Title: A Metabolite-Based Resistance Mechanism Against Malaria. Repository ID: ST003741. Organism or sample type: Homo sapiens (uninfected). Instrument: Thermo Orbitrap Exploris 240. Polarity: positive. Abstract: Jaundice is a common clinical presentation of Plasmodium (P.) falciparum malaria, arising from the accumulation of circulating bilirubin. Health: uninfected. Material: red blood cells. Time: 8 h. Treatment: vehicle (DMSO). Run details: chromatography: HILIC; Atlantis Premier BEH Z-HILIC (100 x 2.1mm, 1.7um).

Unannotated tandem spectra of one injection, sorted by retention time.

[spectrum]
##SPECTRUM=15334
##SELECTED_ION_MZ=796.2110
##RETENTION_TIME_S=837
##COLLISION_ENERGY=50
   mass/charge      rel. int.
-----------------------------
       84.0806             73
       86.0962             46
      103.9088             27
      110.0718            100
      227.2846             28
      360.1834             30

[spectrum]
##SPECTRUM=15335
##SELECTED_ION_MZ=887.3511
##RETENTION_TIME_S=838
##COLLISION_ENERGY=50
   mass/charge      rel. int.
-----------------------------
      110.0716            100
      158.1884             77
      494.9456             86

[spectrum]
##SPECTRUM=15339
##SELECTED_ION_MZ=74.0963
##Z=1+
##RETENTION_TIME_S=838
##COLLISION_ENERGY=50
   mass/charge      rel. int.
-----------------------------
       46.0651             10
       74.0964            100

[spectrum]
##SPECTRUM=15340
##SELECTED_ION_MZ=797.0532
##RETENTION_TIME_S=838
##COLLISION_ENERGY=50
   mass/charge      rel. int.
-----------------------------
      729.4168             96
      767.4507            100

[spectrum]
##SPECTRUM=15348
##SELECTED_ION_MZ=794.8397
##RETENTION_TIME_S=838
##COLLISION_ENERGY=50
   mass/charge      rel. int.
-----------------------------
       86.3577             56
       88.4703             56
       94.2702             78
      223.6754             71
      228.4227            100
      332.7323             55
      357.9212             77
      706.4016             66

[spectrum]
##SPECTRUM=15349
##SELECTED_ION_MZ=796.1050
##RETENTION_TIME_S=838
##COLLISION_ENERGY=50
   mass/charge      rel. int.
-----------------------------
       84.0807             88
       86.0968             50
      110.0713            100
      428.3512             42

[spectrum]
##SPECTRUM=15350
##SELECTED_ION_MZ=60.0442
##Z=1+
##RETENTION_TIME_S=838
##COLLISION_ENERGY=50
   mass/charge      rel. int.
-----------------------------
       42.0338              2
       43.0178             39
       60.0443            100

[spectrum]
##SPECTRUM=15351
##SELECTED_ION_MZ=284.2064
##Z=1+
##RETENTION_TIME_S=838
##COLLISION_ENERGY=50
   mass/charge      rel. int.
-----------------------------
       53.0001             97
      106.1282             82
      201.1013             81
      274.9280            100

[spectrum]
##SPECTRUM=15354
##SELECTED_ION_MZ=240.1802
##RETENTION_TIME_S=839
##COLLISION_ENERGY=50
   mass/charge      rel. int.
-----------------------------
       60.4921            100
       75.9777             92
       98.2693             99
      120.8411             86
      136.8258             83
      185.5133             94

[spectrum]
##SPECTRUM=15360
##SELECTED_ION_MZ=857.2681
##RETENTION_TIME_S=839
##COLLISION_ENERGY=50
   mass/charge      rel. int.
-----------------------------
      445.1087            100

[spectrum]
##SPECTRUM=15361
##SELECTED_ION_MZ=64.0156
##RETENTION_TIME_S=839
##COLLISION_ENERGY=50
   mass/charge      rel. int.
-----------------------------
       40.1228             73
       42.3374             81
       43.6822             83
       45.9165             88
       46.2505             86
       46.2716             75
       47.8687             91
       48.0141             82
       49.9582             79
       50.2408             79
       53.2073             75
       54.1326             75
       54.9163             78
       57.6896            100
       58.2961             75
       58.6353             86
       59.1238             74
       59.5793             92
       60.1554             75

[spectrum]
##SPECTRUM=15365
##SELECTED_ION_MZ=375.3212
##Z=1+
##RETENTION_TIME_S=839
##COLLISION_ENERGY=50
   mass/charge      rel. int.
-----------------------------
       50.1771             99
       51.1982             93
       51.2918             88
       51.2948             99
       81.8736            100
      126.3978             94
      138.7717             97

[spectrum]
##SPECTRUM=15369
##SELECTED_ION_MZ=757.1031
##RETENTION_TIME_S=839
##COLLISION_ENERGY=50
   mass/charge      rel. int.
-----------------------------
      405.6671            100
      570.7031            100

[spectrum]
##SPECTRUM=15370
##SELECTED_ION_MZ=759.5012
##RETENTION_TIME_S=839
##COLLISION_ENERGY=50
   mass/charge      rel. int.
-----------------------------
      603.4363            100

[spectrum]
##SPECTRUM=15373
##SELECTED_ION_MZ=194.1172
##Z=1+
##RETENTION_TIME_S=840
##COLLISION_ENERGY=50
   mass/charge      rel. int.
-----------------------------
       58.0652             28
      107.0490             23
      135.0438            100
      194.1181             62

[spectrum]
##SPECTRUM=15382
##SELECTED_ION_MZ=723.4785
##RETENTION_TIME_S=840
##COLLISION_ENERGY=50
   mass/charge      rel. int.
-----------------------------
       83.0606             35
       84.0808            100
       86.0964             33
      110.0714             88
      129.1019             50
      311.1065             36

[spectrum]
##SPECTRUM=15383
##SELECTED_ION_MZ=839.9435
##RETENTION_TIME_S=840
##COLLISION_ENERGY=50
   mass/charge      rel. int.
-----------------------------
       94.0630             46
      110.0716            100
      120.0807             62
      228.1277             55

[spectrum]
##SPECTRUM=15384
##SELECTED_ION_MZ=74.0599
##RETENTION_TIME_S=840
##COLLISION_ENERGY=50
   mass/charge      rel. int.
-----------------------------
       46.0651            100
       74.0601              7

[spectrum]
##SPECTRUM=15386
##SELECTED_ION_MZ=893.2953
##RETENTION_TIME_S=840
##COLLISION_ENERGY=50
   mass/charge      rel. int.
-----------------------------
      546.2474             93
      654.3492            100

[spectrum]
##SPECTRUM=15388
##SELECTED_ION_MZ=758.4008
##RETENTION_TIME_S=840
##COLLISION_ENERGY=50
   mass/charge      rel. int.
-----------------------------
       84.0808             55
       86.0967             37
       97.9628             25
      110.0715            100
      238.0472             29
      702.3749             30

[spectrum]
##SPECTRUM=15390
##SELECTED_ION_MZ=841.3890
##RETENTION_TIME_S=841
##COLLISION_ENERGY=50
   mass/charge      rel. int.
-----------------------------
      412.2204             23
      466.2721             22
      467.1869             32
      476.2675             25
      485.2710             28
      497.2139             26
      524.2498             55
      528.2496             30
      542.2835             26
      553.3050             31
      637.3323             26
      654.3591             79
      656.3430             25
      693.3750             24
      725.3914             23
      749.4559             31
      764.3885             24
      767.4464            100
      768.4468             42
      772.4239             54
      775.4346             29
      807.4172             33
      808.4472             34

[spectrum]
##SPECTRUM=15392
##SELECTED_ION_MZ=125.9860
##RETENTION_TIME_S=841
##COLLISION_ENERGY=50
   mass/charge      rel. int.
-----------------------------
       84.9596             72
       94.8801             40
      108.0448            100

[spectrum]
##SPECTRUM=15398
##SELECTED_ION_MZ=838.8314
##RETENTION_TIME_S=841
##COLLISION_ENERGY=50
   mass/charge      rel. int.
-----------------------------
      447.4825            100

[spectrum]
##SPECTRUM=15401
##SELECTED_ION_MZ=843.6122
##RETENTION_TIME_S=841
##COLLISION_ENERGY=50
   mass/charge      rel. int.
-----------------------------
      474.4663             70
      612.5906             76
      654.3581            100
      767.4538             93

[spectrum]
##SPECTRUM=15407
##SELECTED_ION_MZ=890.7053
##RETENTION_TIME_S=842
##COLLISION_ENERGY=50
   mass/charge      rel. int.
-----------------------------
      400.1591             24
      412.2199             19
      445.2055             20
      467.1891             22
      471.2614             19
      486.2868             20
      536.2798             25
      538.2292             21
      546.2609             29
      553.3143             38
      626.3116             20
      654.3587            100
      655.3474             26
      656.3608             22
      693.3867             31
      749.4430             33
      767.4386            100
      866.5116             30
      869.7604             29

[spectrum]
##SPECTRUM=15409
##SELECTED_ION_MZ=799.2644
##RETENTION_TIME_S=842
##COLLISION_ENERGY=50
   mass/charge      rel. int.
-----------------------------
      654.3815            100

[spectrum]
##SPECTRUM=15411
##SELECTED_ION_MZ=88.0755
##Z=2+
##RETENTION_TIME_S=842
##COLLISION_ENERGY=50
   mass/charge      rel. int.
-----------------------------
       40.6529              7
       41.3712              7
       43.0178             25
       70.0651             51
       72.9049              8
       88.0755            100
       91.6179              8
      118.6323              8
      146.2084              8

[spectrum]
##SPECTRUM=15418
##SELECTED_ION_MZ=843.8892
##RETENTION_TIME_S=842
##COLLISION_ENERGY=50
   mass/charge      rel. int.
-----------------------------
      603.7062             91
      790.4985             99
      807.8901            100

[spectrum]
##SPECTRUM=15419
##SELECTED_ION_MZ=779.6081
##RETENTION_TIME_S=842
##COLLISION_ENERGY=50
   mass/charge      rel. int.
-----------------------------
      913.5079             96
     1401.7318            100

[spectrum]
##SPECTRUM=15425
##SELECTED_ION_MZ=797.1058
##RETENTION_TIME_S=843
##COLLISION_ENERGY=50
   mass/charge      rel. int.
-----------------------------
      467.1886             68
      553.3179             69
      559.6229             59
      595.1938             50
      654.3621            100
      693.3749             55
      767.4398             95
      768.4464             98
